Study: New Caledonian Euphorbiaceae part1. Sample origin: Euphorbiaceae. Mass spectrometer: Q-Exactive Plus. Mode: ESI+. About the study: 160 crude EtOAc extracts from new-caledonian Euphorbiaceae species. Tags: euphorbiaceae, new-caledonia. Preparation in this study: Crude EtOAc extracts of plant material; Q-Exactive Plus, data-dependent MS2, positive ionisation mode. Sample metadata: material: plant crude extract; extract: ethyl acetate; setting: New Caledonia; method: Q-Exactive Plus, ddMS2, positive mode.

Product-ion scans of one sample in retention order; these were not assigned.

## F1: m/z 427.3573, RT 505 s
57.071 220
69.070 374
81.070 612
83.086 264
93.070 334
95.086 899
97.101 245
105.070 190
107.086 632
109.101 782
119.086 288
121.101 999
123.117 415
133.101 296
135.117 645
137.132 210
145.101 191
147.117 570
149.132 549
153.091 359
159.117 233
161.132 373
163.148 319
167.107 239
175.148 199
177.164 249
191.179 571
203.179 297

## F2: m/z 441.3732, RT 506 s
63.935 336
69.070 374
81.070 620
83.086 312
93.070 371
95.086 999
105.070 200
107.086 787
109.102 924
119.086 438
121.101 863
123.117 481
133.101 488
135.117 726
137.132 212
145.101 200
147.117 590
149.133 579
159.117 241
161.133 366
163.148 245
175.148 265
177.164 321
189.164 269
201.164 266
203.143 272
203.179 360
205.159 200

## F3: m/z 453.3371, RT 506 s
57.071 217
69.071 296
71.086 114
81.070 474
83.086 358
89.060 596
93.071 231
95.086 999
105.070 148
107.086 408
109.102 698
119.086 295
121.102 555
123.081 199
123.117 433
133.102 216
135.117 507
137.133 250
147.117 193
149.133 547
163.148 221
171.117 188
173.133 225
187.036 349
187.149 206
205.195 506
435.326 175
453.337 385

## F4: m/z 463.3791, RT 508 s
55.055 92
57.071 552
67.055 63
69.071 292
71.086 475
81.071 202
83.086 302
85.102 345
93.070 74
95.086 258
97.102 222
99.045 63
107.086 88
109.065 111
109.102 198
111.117 144
119.086 72
121.102 93
123.081 170
123.117 127
125.060 221
127.076 401
137.060 79
139.076 999
140.079 72
151.076 88
177.092 197
417.373 114

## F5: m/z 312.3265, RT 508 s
55.055 7
57.071 96
67.055 9
69.071 34
71.086 67
72.045 7
73.029 7
81.070 35
83.086 28
85.102 35
88.076 9
93.070 10
95.086 43
97.102 7
98.097 26
102.092 6
107.086 10
109.102 34
116.107 11
121.102 10
123.118 8
130.123 6
135.118 5
147.117 6
213.163 6
256.264 10
295.203 6
312.327 999

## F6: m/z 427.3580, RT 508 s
55.055 205
57.071 218
63.940 483
69.071 299
71.086 214
81.071 717
83.086 347
93.071 390
95.086 960
97.102 266
107.086 848
109.102 898
119.086 241
121.101 999
123.117 413
133.101 357
135.117 798
137.132 217
147.117 535
149.133 681
153.091 327
161.133 322
163.148 377
167.107 260
177.164 345
191.180 742
203.180 348
217.196 220

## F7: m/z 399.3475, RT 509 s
55.055 86
57.071 420
67.055 207
69.071 179
71.086 368
79.055 55
81.071 268
83.086 230
85.102 205
93.070 80
95.086 282
97.102 274
105.070 57
107.086 153
109.102 381
119.086 80
121.102 73
123.117 140
125.096 192
133.101 55
135.117 56
147.117 84
149.132 61
161.132 59
189.091 999
190.095 61
296.294 78
311.295 267

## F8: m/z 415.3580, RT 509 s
57.071 350
64.026 163
64.030 174
69.071 393
71.086 300
81.071 980
83.086 330
93.070 262
95.086 891
97.102 449
107.086 275
109.102 519
121.101 267
123.117 229
133.101 237
135.117 233
145.101 189
147.117 263
149.133 212
157.101 308
159.117 401
163.112 194
163.148 169
173.133 172
175.112 494
379.337 293
397.347 600
415.358 999

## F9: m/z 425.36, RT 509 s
55.055 474
57.071 408
67.055 379
69.071 659
71.086 193
81.070 783
83.086 637
89.060 413
93.070 337
95.086 999
97.102 882
107.086 652
109.102 804
111.117 182
119.086 269
121.102 801
123.117 295
125.097 512
133.101 320
135.117 705
137.133 221
147.117 218
149.133 281
161.133 225
163.148 235
165.128 210
187.147 167
191.180 174

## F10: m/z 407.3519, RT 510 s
55.055 539
57.071 260
67.055 424
69.070 485
71.086 281
79.055 292
81.070 873
83.086 548
89.060 197
93.070 283
95.086 915
97.102 718
107.086 515
109.101 651
119.086 207
121.101 503
123.117 195
125.096 242
133.101 253
135.117 324
145.101 242
147.117 222
149.132 207
159.116 142
161.132 136
175.148 120
187.148 999
201.164 321

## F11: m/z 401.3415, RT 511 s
57.071 245
67.055 70
69.070 132
71.086 261
81.070 521
83.086 130
85.102 227
93.070 144
95.086 332
97.102 133
107.086 222
109.101 194
111.117 87
121.101 263
123.117 80
125.060 45
127.075 56
133.101 65
135.117 999
136.120 69
137.132 42
149.132 197
163.148 283
177.163 188
191.180 58
275.273 397
276.277 59
283.263 207

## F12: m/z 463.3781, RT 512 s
55.055 75
57.071 440
67.055 51
69.070 220
71.086 343
81.070 152
83.086 193
85.102 229
95.086 174
97.101 147
99.044 56
107.086 57
109.065 118
109.101 117
111.117 87
119.086 55
121.101 50
123.080 117
123.117 55
125.060 142
127.075 371
137.060 52
139.075 999
140.079 53
151.075 73
177.091 137
347.329 77
417.372 77

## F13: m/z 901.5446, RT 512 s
63.981 101
69.070 55
81.070 47
83.086 43
95.086 39
473.193 50
486.205 35
499.213 242
500.222 57
501.229 173
502.233 48
514.199 34
517.224 104
518.230 53
527.207 150
528.212 46
529.224 217
530.228 65
535.235 44
545.218 999
546.221 244
555.203 89
563.229 51
573.214 333
574.217 79
605.241 126
606.241 35
623.250 56

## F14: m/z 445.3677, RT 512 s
55.055 173
57.071 999
69.071 686
71.086 742
81.070 554
83.086 532
85.102 448
93.070 338
95.086 759
97.101 401
107.086 423
109.102 372
119.086 198
121.101 409
123.117 165
133.101 142
135.117 167
139.076 397
147.117 205
149.096 159
157.101 137
165.091 554
177.091 134
187.148 128
191.106 134
203.144 129
229.886 132
311.294 327

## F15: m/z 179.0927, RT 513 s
56.014 123
68.050 43
95.061 281
97.040 87
97.076 30
105.070 35
110.071 46
119.085 22
120.056 46
136.087 58
137.082 999
138.066 26
138.086 37
138.102 42
161.082 51
161.132 29
179.093 123

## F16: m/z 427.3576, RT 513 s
55.055 248
57.071 152
67.055 35
69.070 402
71.086 118
81.070 238
83.086 999
84.089 38
93.070 56
95.086 114
97.102 139
105.070 33
107.086 99
109.101 89
119.086 38
121.101 82
123.117 27
133.101 41
135.117 51
145.101 33
147.117 52
149.132 53
157.101 36
159.117 47
173.132 30
175.112 47
409.347 58
427.357 130

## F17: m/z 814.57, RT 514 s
331.187 23
435.254 24
447.218 44
448.222 29
461.234 85
462.237 51
507.278 87
508.278 39
534.262 238
535.270 999
536.274 527
537.276 61

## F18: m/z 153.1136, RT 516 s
56.050 27
58.066 28
59.061 69
68.050 82
69.045 61
70.066 156
71.061 62
83.061 55
85.077 149
93.070 26
94.065 25
95.061 204
97.076 54
107.086 34
109.076 77
110.072 212
111.044 56
111.056 23
111.080 173
111.092 276
112.087 689
122.071 35
125.060 53
126.103 69
135.092 34
136.087 351
137.107 34
153.113 999

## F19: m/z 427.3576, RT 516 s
55.055 297
57.071 190
69.071 406
71.086 115
81.070 581
83.086 999
93.070 217
95.086 639
97.102 173
107.086 462
109.101 598
119.086 181
121.101 602
123.117 267
133.101 268
135.117 783
137.132 130
147.117 262
149.132 382
151.148 115
161.132 200
163.148 155
175.148 128
177.164 164
189.164 181
191.179 198
203.180 153
427.359 154

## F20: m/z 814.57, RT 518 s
435.256 28
447.218 44
448.220 28
461.233 85
462.237 59
507.277 80
508.279 40
534.263 251
535.270 999
536.273 528
537.276 61

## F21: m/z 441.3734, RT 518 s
63.979 353
63.982 438
69.070 427
81.070 549
93.070 272
95.086 966
105.070 246
107.086 824
109.101 789
119.086 481
121.101 590
123.117 512
125.096 401
133.101 595
135.117 999
137.132 259
143.107 321
145.101 247
147.116 370
149.132 327
159.116 291
161.133 590
175.148 294
189.164 355
201.164 243
203.144 567
203.180 617
205.158 392

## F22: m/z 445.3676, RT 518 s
55.055 212
57.071 754
69.071 791
71.086 635
81.070 406
83.086 514
85.102 304
93.070 154
95.086 321
97.101 338
109.065 167
109.101 249
111.117 168
123.117 174
137.060 999
139.075 271
149.096 195
151.075 456
161.096 199
165.091 461
175.111 249
177.091 106
189.127 189
193.122 106
207.138 176
385.344 186
399.363 210
417.372 344

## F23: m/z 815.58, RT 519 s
57.071 33
71.086 29
81.071 25
89.060 58
447.217 38
448.222 49
461.234 55
462.237 97
463.241 52
507.273 34
508.282 92
509.281 26
534.266 110
535.270 699
536.274 999
537.278 325

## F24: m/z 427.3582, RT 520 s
55.055 92
57.071 132
69.071 219
71.086 104
81.071 310
83.086 252
93.071 137
95.086 438
97.102 98
107.086 286
109.102 351
119.086 106
121.102 558
123.117 234
133.101 121
135.117 270
137.133 999
147.117 96
149.133 167
161.133 173
163.149 106
165.091 104
175.149 122
179.143 88
189.091 87
231.211 345
245.227 163
427.359 100

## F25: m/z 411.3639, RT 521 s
57.071 334
64.015 248
64.019 311
67.055 167
69.071 479
71.086 233
81.070 999
83.086 310
93.070 332
95.086 661
97.102 202
105.070 223
107.086 342
109.102 379
119.086 184
121.101 253
123.117 282
131.086 145
133.102 200
135.117 226
145.101 157
147.117 202
149.132 146
157.102 353
159.117 263
161.133 136
173.133 158
411.362 579

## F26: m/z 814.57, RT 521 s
435.255 23
447.217 47
448.218 29
461.234 84
462.238 69
507.279 76
508.279 45
534.263 232
535.270 999
536.273 518
537.276 57

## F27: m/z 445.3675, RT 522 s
55.055 321
57.071 765
67.055 90
69.071 821
71.086 542
81.070 559
83.086 665
85.102 238
93.070 348
95.086 703
97.102 528
107.086 295
109.101 351
111.081 89
111.117 269
121.101 261
123.117 259
133.102 87
135.116 176
137.060 207
139.075 999
149.060 85
149.133 234
151.075 203
163.148 176
165.055 300
165.091 619
203.107 110

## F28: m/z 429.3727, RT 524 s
57.071 423
69.071 496
71.086 420
81.070 999
83.086 315
85.102 288
95.086 976
97.102 308
107.086 222
109.101 445
111.117 222
121.102 206
123.117 236
133.101 238
135.117 280
145.101 200
147.117 224
157.101 224
159.117 355
163.112 205
163.148 183
165.091 355
173.132 170
175.112 549
311.294 172
393.352 256
411.363 597
429.373 836

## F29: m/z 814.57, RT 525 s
63.901 36
447.219 46
448.220 27
461.235 87
462.238 62
463.239 23
507.280 77
508.282 44
534.264 254
535.272 999
536.275 500
537.277 63

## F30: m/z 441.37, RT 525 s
69.071 308
81.071 634
83.086 296
93.070 342
95.086 999
97.102 265
105.071 344
107.086 720
109.102 710
119.086 601
121.102 846
123.117 558
133.101 404
135.117 761
147.117 549
159.117 377
161.133 404
173.132 324
175.149 305
187.148 267
189.164 342
191.180 370
201.165 357
203.144 682
203.180 415
205.159 680
217.159 361
423.323 417

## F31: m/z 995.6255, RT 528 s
69.070 30
81.070 39
93.070 45
447.218 61
461.232 70
462.240 96
517.260 52
533.255 999
534.261 437
535.270 416
536.273 68
560.239 42
561.250 175
562.250 37
577.244 155
578.249 36
717.329 170
718.326 47

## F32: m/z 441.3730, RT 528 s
69.070 422
81.070 588
83.086 358
93.070 379
95.086 994
105.070 315
107.086 747
109.101 999
119.086 588
121.101 857
123.117 579
133.101 547
135.117 665
145.101 292
147.117 578
149.132 454
159.116 351
161.132 444
175.148 446
187.148 289
189.163 333
191.180 365
203.106 286
203.143 699
203.180 357
205.159 738
217.158 318
423.326 436

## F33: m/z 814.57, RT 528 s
63.900 104
67.055 26
69.070 22
81.070 28
95.086 23
101.071 21
109.101 29
335.161 31
435.251 39
447.220 51
448.221 24
461.234 91
462.237 73
507.275 75
508.279 47
534.262 230
535.269 999
536.273 516
537.277 66

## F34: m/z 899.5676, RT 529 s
67.055 38
69.070 39
81.070 41
93.070 39
95.086 68
101.071 40
105.070 21
460.225 20
532.244 22
533.258 81
561.250 999
562.253 219
577.242 46
591.257 20
592.258 62
593.271 63
620.262 21
621.271 457
622.273 129

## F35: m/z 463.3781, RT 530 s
57.071 504
69.070 528
71.086 320
81.070 191
83.086 323
85.102 202
93.070 67
95.086 250
97.101 249
107.086 138
109.101 163
111.117 112
121.101 70
125.060 118
137.060 295
139.075 434
149.096 138
151.075 176
165.054 212
165.091 70
167.071 179
177.091 999
179.070 223
193.087 120
399.360 71
403.356 119
417.373 159
445.367 355

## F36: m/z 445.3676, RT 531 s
55.055 149
57.071 367
69.070 412
71.086 295
81.070 292
83.086 362
85.101 184
93.070 147
95.086 195
97.101 249
107.086 157
109.102 198
111.117 132
119.085 92
121.101 111
123.081 74
137.060 248
139.075 405
149.096 135
149.132 97
151.075 198
165.054 235
165.091 255
175.111 57
177.091 999
179.070 186
203.107 95
403.356 125

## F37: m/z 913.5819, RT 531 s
64.031 37
64.035 77
69.070 39
81.070 34
95.086 46
97.101 27
101.071 40
135.117 23
501.227 35
502.237 44
503.239 26
533.258 97
534.258 31
561.249 39
574.255 27
575.265 999
576.268 261
591.259 69
592.263 39
593.274 111
605.234 28
606.251 31
619.254 104
620.257 39
634.276 87
635.286 654
636.289 156

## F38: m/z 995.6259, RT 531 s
93.070 25
101.071 26
447.218 62
460.225 22
461.233 65
462.241 68
489.263 20
517.261 52
533.255 999
534.260 542
535.270 428
536.273 78
549.250 24
560.240 47
561.250 154
562.253 36
577.244 165
578.244 39
717.327 178
718.330 50

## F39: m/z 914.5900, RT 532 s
101.071 68
485.232 42
501.224 40
502.234 49
503.247 113
515.244 73
531.239 235
533.257 114
534.258 61
549.251 74
559.233 203
561.249 67
562.251 43
575.265 999
576.269 587
577.262 106
587.230 58
591.259 132
592.266 67
593.276 122
594.279 67
609.270 41
619.254 150
620.258 74
634.275 94
635.285 597
636.289 373
637.282 115

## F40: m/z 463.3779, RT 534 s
55.055 87
57.071 487
69.070 437
71.086 352
81.070 334
83.086 505
85.102 111
89.060 121
93.070 114
95.086 346
97.101 293
107.086 134
109.101 89
111.117 101
125.060 89
131.086 82
137.060 395
139.075 486
151.075 251
165.055 114
167.070 91
177.091 999
179.070 300
193.086 121
203.107 96
403.356 80
417.373 117
445.365 281

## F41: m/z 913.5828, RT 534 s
63.979 80
69.070 21
101.071 23
501.225 36
502.236 31
503.238 35
531.239 24
533.255 78
534.260 28
547.238 24
559.237 35
561.251 93
562.257 36
574.257 30
575.265 999
576.268 243
591.257 73
592.265 46
593.276 122
594.280 22
603.258 28
606.254 30
619.256 145
620.261 44
634.278 104
635.286 522
636.288 146

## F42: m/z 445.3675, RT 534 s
55.055 214
57.071 495
67.055 101
69.070 664
71.086 342
81.070 474
83.086 626
85.102 250
93.070 210
95.086 409
97.101 421
107.086 237
109.101 279
111.080 155
111.117 237
121.101 196
123.117 181
135.117 187
137.059 148
139.075 999
149.096 57
149.132 190
151.075 172
163.148 123
165.054 194
165.091 292
177.091 195
203.106 125

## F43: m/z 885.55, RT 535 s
83.086 23
95.086 22
473.197 22
475.208 43
519.241 50
547.234 999
548.237 227
579.262 43
606.245 25
607.256 210
608.257 50

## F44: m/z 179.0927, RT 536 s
56.014 197
68.050 47
95.061 233
96.056 45
97.040 113
97.076 22
110.071 61
112.087 37
120.056 36
122.071 33
136.087 90
137.082 999
138.086 54
138.103 60
161.082 50
161.132 39
179.094 158

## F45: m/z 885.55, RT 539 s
69.070 23
101.071 26
474.200 23
475.211 153
519.237 35
531.238 31
547.234 999
548.237 233
549.254 36
579.259 59
606.245 52
607.256 229
608.260 48

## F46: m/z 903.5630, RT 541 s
64.020 121
69.070 41
101.071 43
465.229 41
492.253 37
494.268 128
503.245 347
504.249 105
507.240 115
508.244 52
519.241 75
520.237 33
521.255 243
522.257 55
524.246 37
535.234 85
537.252 138
538.260 96
546.221 56
547.234 105
565.245 440
566.249 144
579.254 68
580.264 74
581.276 999
582.279 271
607.254 91
625.263 115

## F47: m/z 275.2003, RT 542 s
55.055 195
67.055 235
69.070 186
79.055 226
81.070 331
83.086 209
91.055 393
93.070 365
95.086 322
97.065 133
105.070 600
107.086 327
109.101 211
117.070 157
119.086 766
121.101 289
131.086 222
133.101 977
135.080 135
137.096 139
145.101 365
147.117 485
149.096 350
159.117 230
161.132 224
163.112 246
239.179 153
275.201 999

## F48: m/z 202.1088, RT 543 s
68.050 25
79.030 30
93.045 53
119.061 29
120.056 138
121.064 44
134.071 28
159.117 21
161.082 999
162.086 65
175.098 21
179.093 69
202.109 115

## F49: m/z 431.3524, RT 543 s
57.071 322
69.071 121
71.086 276
81.070 89
83.086 89
85.102 135
95.086 105
97.101 49
109.101 62
137.060 55
151.075 377
161.060 47
165.055 143
165.091 265
166.095 60
167.070 999
168.074 76
175.075 42
177.091 83
179.070 77
179.107 62
181.086 49
189.091 114
193.086 134
203.107 87
207.102 132
217.122 49
221.118 51

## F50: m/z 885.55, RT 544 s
446.246 56
475.209 117
501.230 86
502.237 109
503.243 59
519.237 31
533.215 22
534.225 61
547.234 999
548.239 484
549.264 90
551.259 20
561.252 24
589.242 33
606.247 111
607.255 490
608.259 152
725.567 20

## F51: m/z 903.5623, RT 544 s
69.071 24
465.231 29
477.265 27
492.262 34
493.267 39
494.268 160
495.272 40
503.245 349
504.248 100
507.239 116
508.244 47
521.255 222
522.257 61
524.242 36
534.226 29
537.252 40
538.257 43
546.222 27
547.230 33
565.245 319
566.248 104
579.261 41
580.267 102
581.276 999
582.279 258
607.256 65
625.265 66
626.272 22
